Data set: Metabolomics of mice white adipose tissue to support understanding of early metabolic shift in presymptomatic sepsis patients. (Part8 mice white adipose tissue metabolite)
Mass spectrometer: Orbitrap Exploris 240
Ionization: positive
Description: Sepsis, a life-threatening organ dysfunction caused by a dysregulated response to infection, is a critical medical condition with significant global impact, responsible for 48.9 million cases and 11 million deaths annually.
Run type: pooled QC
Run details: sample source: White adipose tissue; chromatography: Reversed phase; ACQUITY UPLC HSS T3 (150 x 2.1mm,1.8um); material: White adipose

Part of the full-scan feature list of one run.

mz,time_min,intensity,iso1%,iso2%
554.312,6.32,3.9e5,86,-
169.086,6.32,3.0e5,-,-
359.265,6.32,2.4e5,-,-
72.081,6.32,2.0e5,-,-
368.229,6.32,1.9e5,-,-
302.207,6.32,1.9e5,-,-
344.207,6.32,1.5e5,-,-
791.911,6.32,1.4e5,101,-
409.208,6.32,1.2e5,-,-
950.691,6.32,1.2e5,-,-
217.155,6.33,4.9e5,-,-
183.102,6.33,4.1e5,-,-
295.165,6.33,2.5e5,-,-
792.078,6.33,1.8e5,88,-
950.291,6.33,1.7e5,-,-
199.144,6.33,1.6e5,-,-
584.666,6.33,1.5e5,-,-
673.038,6.33,1.4e5,140,-
950.491,6.33,1.4e5,-,-
950.090,6.33,1.2e5,-,-
187.097,6.33,1.2e5,-,-
468.288,6.33,1.2e5,-,-
204.123,6.33,1.2e5,-,-
578.774,6.33,1.1e5,-,-
388.233,6.33,1.1e5,-,-
460.313,6.33,1.1e5,-,-
266.148,6.33,8.0e4,-,-
278.186,6.34,5.1e5,-,-
569.976,6.34,4.6e5,95,-
794.414,6.34,3.2e5,-,-
259.105,6.34,2.6e5,-,-
794.246,6.34,2.5e5,99,-
953.094,6.34,2.3e5,-,-
269.095,6.34,2.2e5,-,-
794.747,6.34,2.2e5,-,-
953.294,6.34,1.9e5,-,-
952.893,6.34,1.6e5,-,-
239.137,6.34,1.6e5,-,-
165.091,6.34,1.1e5,-,-
794.078,6.34,9.7e4,-,-
158.096,6.34,9.1e4,-,-
152.020,6.34,8.1e4,-,-
465.729,6.34,7.5e4,-,-
418.265,6.35,2.7e5,-,-
450.614,6.35,2.2e5,-,-
763.956,6.35,2.1e5,-,-
172.133,6.35,2.1e5,-,-
953.495,6.35,1.8e5,-,-
763.706,6.35,1.4e5,94,-
729.166,6.35,1.1e5,-,-
393.213,6.35,8.6e4,-,-
405.524,6.35,8.5e4,-,-
149.023,6.35,7.9e4,-,-
415.195,6.35,7.6e4,-,-
503.325,6.36,5.7e5,32,32
597.355,6.36,5.1e5,-,-
597.105,6.36,3.4e5,83,-
573.813,6.36,3.4e5,64,-
252.166,6.36,3.1e5,-,-
726.894,6.36,2.7e5,73,-
795.803,6.36,2.3e5,124,-
156.138,6.36,2.2e5,-,-
577.298,6.36,1.8e5,-,-
696.706,6.36,1.6e5,-,-
167.107,6.36,1.5e5,-,-
583.535,6.36,1.3e5,-,-
725.661,6.36,1.3e5,-,-
456.744,6.36,1.1e5,-,-
540.363,6.36,9.8e4,-,-
590.333,6.36,8.5e4,68,-
265.155,6.37,5.2e5,-,-
461.926,6.37,1.9e5,84,-
225.110,6.37,1.1e5,-,-
398.194,6.37,1.1e5,-,-
550.646,6.37,1.1e5,-,-
395.727,6.37,9.7e4,-,-
188.152,6.38,5.6e5,-,-
416.228,6.38,5.0e5,25,-
253.164,6.38,4.9e5,-,-
632.304,6.38,4.6e5,38,-
395.750,6.38,4.6e5,41,-
416.213,6.38,2.8e5,-,-
333.156,6.38,2.3e5,-,-
329.150,6.38,1.8e5,-,-
665.713,6.38,1.2e5,-,-
199.096,6.38,7.1e4,-,-
634.315,6.40,4.5e5,95,-
393.745,6.40,1.9e5,-,-
102.091,6.40,1.4e5,-,-
574.649,6.41,5.0e5,83,-
419.775,6.41,1.7e5,-,-
657.635,6.41,1.5e5,124,-
163.075,6.41,1.5e5,-,-
121.065,6.41,8.1e4,-,-
756.081,6.41,7.2e4,-,-
302.207,6.42,2.7e5,-,-
487.266,6.42,2.6e5,-,-
306.145,6.42,2.4e5,-,-
657.887,6.42,2.1e5,-,-
317.093,6.42,1.7e5,-,-
324.189,6.42,1.7e5,-,-
278.232,6.42,1.3e5,-,-
649.341,6.42,1.3e5,-,-
477.738,6.42,1.2e5,-,-
729.416,6.42,1.2e5,-,-
650.859,6.42,9.2e4,-,-
211.144,6.42,8.0e4,-,-
614.664,6.43,2.9e5,-,-
615.332,6.43,2.0e5,-,-
691.863,6.43,1.7e5,-,-
740.433,6.43,1.7e5,-,-
805.472,6.43,1.4e5,95,-
740.769,6.43,1.0e5,-,-
742.035,6.43,8.1e4,-,-
713.680,6.43,7.1e4,-,-
175.090,6.43,7.1e4,-,-
559.314,6.44,6.7e5,90,-
346.216,6.44,3.8e5,-,-
358.222,6.44,3.3e5,-,-
129.055,6.44,2.4e5,-,-
672.343,6.44,2.2e5,-,-
101.060,6.44,2.1e5,-,-
703.129,6.44,1.7e5,-,-
703.379,6.44,1.5e5,-,-
639.321,6.44,1.4e5,-,-
374.239,6.44,1.3e5,-,-
736.409,6.44,1.1e5,-,-
430.209,6.44,1.0e5,-,-
488.776,6.44,7.4e4,-,-
767.947,6.45,8.0e5,96,-
104.071,6.45,6.1e5,-,-
432.739,6.45,4.5e5,-,-
432.990,6.45,4.4e5,-,-
202.180,6.45,3.8e5,-,-
81.070,6.45,3.3e5,-,-
127.075,6.45,2.2e5,-,-
609.332,6.45,1.6e5,-,-
728.364,6.45,1.5e5,-,-
216.123,6.45,1.4e5,-,-
316.223,6.45,1.2e5,-,-
109.065,6.45,1.2e5,-,-
705.389,6.45,9.5e4,-,-
188.128,6.45,9.0e4,-,-
139.075,6.45,7.8e4,-,-
118.979,6.45,7.5e4,-,-
830.423,6.46,5.3e5,55,-
421.256,6.46,4.9e5,-,-
156.102,6.46,3.1e5,-,-
550.333,6.46,2.3e5,-,-
830.170,6.46,2.2e5,135,-
202.107,6.46,1.3e5,-,-
462.291,6.46,1.2e5,-,-
864.972,6.46,9.8e4,-,-
174.112,6.46,9.3e4,-,-
583.377,6.47,5.7e5,69,-
733.902,6.47,4.9e5,72,-
650.360,6.47,4.8e5,89,-
658.359,6.47,3.1e5,57,-
612.327,6.47,1.5e5,-,-
848.182,6.47,1.4e5,-,-
488.272,6.47,7.8e4,-,-
529.286,6.47,7.1e4,-,-
117.070,6.49,8.6e5,10,-
205.083,6.49,7.7e5,10,-
573.817,6.49,6.8e5,56,-
371.228,6.49,6.5e5,-,-
276.134,6.49,4.1e5,-,-
389.588,6.49,2.8e5,37,-
450.761,6.49,2.6e5,-,-
460.239,6.49,2.0e5,-,-
455.735,6.49,1.9e5,-,-
328.197,6.49,1.5e5,-,-
359.228,6.49,1.5e5,-,-
222.149,6.49,1.4e5,-,-
564.316,6.49,1.1e5,-,-
89.071,6.49,7.7e4,-,-
430.244,6.50,6.9e5,-,-
536.299,6.50,2.8e5,-,-
559.672,6.50,2.7e5,89,-
575.806,6.50,2.3e5,58,-
158.118,6.50,1.2e5,-,-
624.344,6.50,1.2e5,-,-
179.128,6.50,1.1e5,-,-
611.801,6.50,9.8e4,-,-
200.128,6.50,8.9e4,-,-
472.324,6.51,6.0e5,24,-
145.086,6.51,3.8e5,-,-
646.034,6.51,3.3e5,86,-
185.078,6.51,3.2e5,-,-
683.855,6.51,3.0e5,84,-
373.281,6.51,1.1e5,-,-
558.320,6.51,1.0e5,-,-
191.128,6.51,8.9e4,-,-
781.149,6.51,8.0e4,-,-
218.139,6.51,7.1e4,-,-
249.157,6.51,7.1e4,-,-
586.831,6.52,6.0e5,63,-
243.170,6.52,4.1e5,-,-
414.249,6.52,3.5e5,-,-
166.086,6.52,1.5e5,-,-
657.677,6.52,9.9e4,122,-
174.149,6.53,6.7e5,-,-
446.260,6.53,6.1e5,23,-
387.260,6.53,3.6e5,-,-
287.137,6.53,3.5e5,-,-
297.127,6.53,3.2e5,-,-
334.177,6.53,2.4e5,-,-
401.287,6.53,2.3e5,-,-
297.191,6.53,1.6e5,-,-
666.429,6.53,1.5e5,-,-
636.357,6.53,1.3e5,131,-
160.133,6.53,1.2e5,-,-
506.316,6.53,9.0e4,-,-
409.242,6.53,9.0e4,-,-
702.373,6.54,6.0e5,64,-
791.398,6.54,3.9e5,59,-
791.147,6.54,2.9e5,132,-
601.288,6.54,2.1e5,51,-
418.265,6.54,1.6e5,-,-
408.213,6.54,1.3e5,-,-
413.253,6.54,1.2e5,-,-
99.044,6.54,1.2e5,-,-
682.378,6.54,1.1e5,58,-
682.631,6.54,1.0e5,-,-
252.166,6.55,6.1e5,25,-
503.325,6.55,6.1e5,-,-
372.202,6.55,4.1e5,-,-
195.088,6.55,2.8e5,-,-
253.164,6.55,2.0e5,-,-
505.322,6.55,1.9e5,-,-
390.920,6.55,1.5e5,-,-
213.073,6.55,1.5e5,-,-
345.213,6.55,1.4e5,-,-
217.107,6.55,1.0e5,-,-
631.203,6.56,4.9e5,61,-
478.272,6.56,4.1e5,56,-
757.042,6.56,3.8e5,-,-
757.444,6.56,3.0e5,-,-
670.592,6.56,2.9e5,-,-
630.869,6.56,2.4e5,-,-
893.452,6.56,2.3e5,141,-
670.341,6.56,2.1e5,105,-
504.265,6.56,1.7e5,-,-
757.644,6.56,1.4e5,-,-
756.841,6.56,1.4e5,-,-
197.081,6.56,7.8e4,-,-
251.139,6.58,5.2e5,16,-
231.170,6.58,4.8e5,-,-
631.036,6.58,4.3e5,81,-
757.242,6.58,3.0e5,-,-
332.218,6.58,2.8e5,-,-
415.253,6.58,1.4e5,-,-
519.800,6.58,1.3e5,-,-
201.123,6.58,9.0e4,-,-
329.150,6.59,6.4e5,-,-
243.170,6.59,4.1e5,-,-
359.211,6.59,1.8e5,-,-
772.547,6.59,1.4e5,-,-
116.986,6.59,1.2e5,-,-
772.436,6.59,1.1e5,-,-
511.793,6.60,4.7e5,57,-
302.207,6.60,3.0e5,-,-
86.096,6.60,2.7e5,-,-
267.168,6.60,2.5e5,-,-
314.217,6.60,2.0e5,-,-
372.223,6.60,1.9e5,-,-
690.374,6.60,1.8e5,76,-
489.275,6.60,1.8e5,-,-
417.235,6.60,1.6e5,-,-
772.325,6.60,1.5e5,126,-
648.327,6.60,1.2e5,-,-
97.065,6.60,9.8e4,-,-
795.151,6.60,9.5e4,-,-
490.286,6.61,6.0e5,-,-
336.192,6.61,4.9e5,-,-
274.176,6.61,4.7e5,-,-
373.281,6.61,3.6e5,-,-
358.174,6.61,3.4e5,-,-
497.480,6.61,3.3e5,71,-
849.101,6.61,2.8e5,95,-
433.748,6.61,2.7e5,-,-
581.334,6.61,2.7e5,87,-
225.160,6.61,2.3e5,-,-
782.108,6.61,2.0e5,-,-
637.078,6.61,1.7e5,-,-
393.213,6.61,1.6e5,-,-
288.192,6.61,1.3e5,-,-
636.826,6.61,1.3e5,-,-
257.150,6.61,1.2e5,-,-
782.330,6.61,1.2e5,-,-
510.939,6.61,1.2e5,-,-
547.281,6.61,1.0e5,-,-
774.107,6.61,9.1e4,-,-
868.989,6.61,8.5e4,-,-
322.915,6.61,7.8e4,-,-
187.096,6.62,4.9e5,-,-
316.223,6.62,3.1e5,-,-
171.102,6.62,3.0e5,-,-
478.266,6.62,2.6e5,-,-
233.149,6.62,2.0e5,-,-
209.078,6.62,1.7e5,-,-
716.897,6.62,1.5e5,92,-
153.091,6.62,1.4e5,-,-
111.080,6.62,1.4e5,-,-
495.767,6.62,1.2e5,-,-
151.075,6.62,1.2e5,-,-
781.883,6.62,9.5e4,151,-
568.345,6.63,1.8e5,-,-
548.291,6.63,1.4e5,-,-
462.291,6.63,1.2e5,-,-
314.850,6.63,1.1e5,-,-
628.345,6.64,1.6e5,-,-
373.245,6.65,4.6e5,-,-
850.967,6.66,4.8e5,-,-
528.631,6.66,3.0e5,-,-
850.718,6.68,6.9e5,-,-
534.312,6.68,6.6e5,-,-
260.081,6.68,4.7e5,-,-
828.709,6.68,4.7e5,-,-
663.367,6.68,4.1e5,-,-
203.086,6.68,3.1e5,-,-
686.659,6.69,6.2e5,-,-
715.924,6.69,6.2e5,67,-
84.960,6.69,3.0e5,-,-
582.810,6.70,7.8e5,-,-
226.080,6.70,5.2e5,-,-
872.448,6.70,5.1e5,142,-
297.127,6.70,3.7e5,-,-
332.218,6.70,3.7e5,-,-
483.647,6.70,3.7e5,85,-
412.210,6.71,6.7e5,-,-
267.180,6.71,3.6e5,-,-
73.065,6.71,2.4e5,-,-
130.159,6.71,1.9e5,-,-
185.117,6.72,3.0e5,-,-
275.113,6.73,7.8e5,-,-
240.181,6.73,7.4e5,-,-
713.423,6.73,6.6e5,37,-
186.149,6.73,6.1e5,-,-
315.105,6.73,4.4e5,-,-
578.338,6.73,3.7e5,-,-
223.154,6.73,3.2e5,-,-
534.636,6.73,3.2e5,-,-
393.755,6.73,3.0e5,47,-
117.055,6.73,1.4e5,-,-
83.086,6.73,9.0e4,-,-
648.862,6.74,3.9e5,67,-
306.191,6.74,3.2e5,-,-
336.192,6.74,1.3e5,-,-
524.830,6.74,1.3e5,-,-
174.128,6.74,1.1e5,-,-
227.022,6.74,1.1e5,-,-
100.112,6.74,9.7e4,-,-
251.139,6.75,5.4e5,-,-
340.260,6.75,5.0e5,-,-
206.154,6.75,4.5e5,-,-
310.150,6.75,3.7e5,-,-
123.117,6.75,3.5e5,-,-
143.107,6.75,2.4e5,-,-
107.085,6.75,2.3e5,-,-
731.409,6.75,2.2e5,-,-
209.115,6.75,2.2e5,-,-
169.122,6.75,1.5e5,-,-
354.285,6.75,1.4e5,-,-
151.112,6.75,1.4e5,-,-
132.102,6.75,1.2e5,-,-
146.081,6.75,9.5e4,-,-
271.115,6.75,9.2e4,-,-
203.080,6.75,7.2e4,-,-
731.512,6.76,2.6e5,-,-
708.012,6.76,2.2e5,-,-
460.275,6.76,2.1e5,-,-
783.383,6.76,1.5e5,-,-
130.086,6.76,1.1e5,-,-
155.154,6.76,1.1e5,-,-
180.102,6.76,9.8e4,-,-
144.065,6.76,7.8e4,-,-
782.954,6.77,5.3e5,-,-
783.098,6.77,5.1e5,-,-
606.314,6.77,4.3e5,75,-
233.102,6.77,4.0e5,-,-
913.445,6.77,3.0e5,-,-
435.272,6.77,2.8e5,-,-
783.241,6.77,2.7e5,-,-
912.948,6.77,2.6e5,133,-
293.123,6.77,2.1e5,-,-
362.208,6.77,1.6e5,-,-
707.978,6.77,1.5e5,-,-
754.924,6.77,9.0e4,-,-
322.915,6.77,8.9e4,-,-
85.065,6.77,8.9e4,-,-
181.122,6.77,7.5e4,-,-
530.330,6.79,4.7e5,-,-
346.324,6.79,4.2e5,59,-
215.125,6.79,3.4e5,-,-
550.820,6.79,2.8e5,-,-
117.091,6.79,2.4e5,-,-
764.410,6.79,2.2e5,-,-
819.411,6.79,1.9e5,127,-
733.377,6.79,1.6e5,-,-
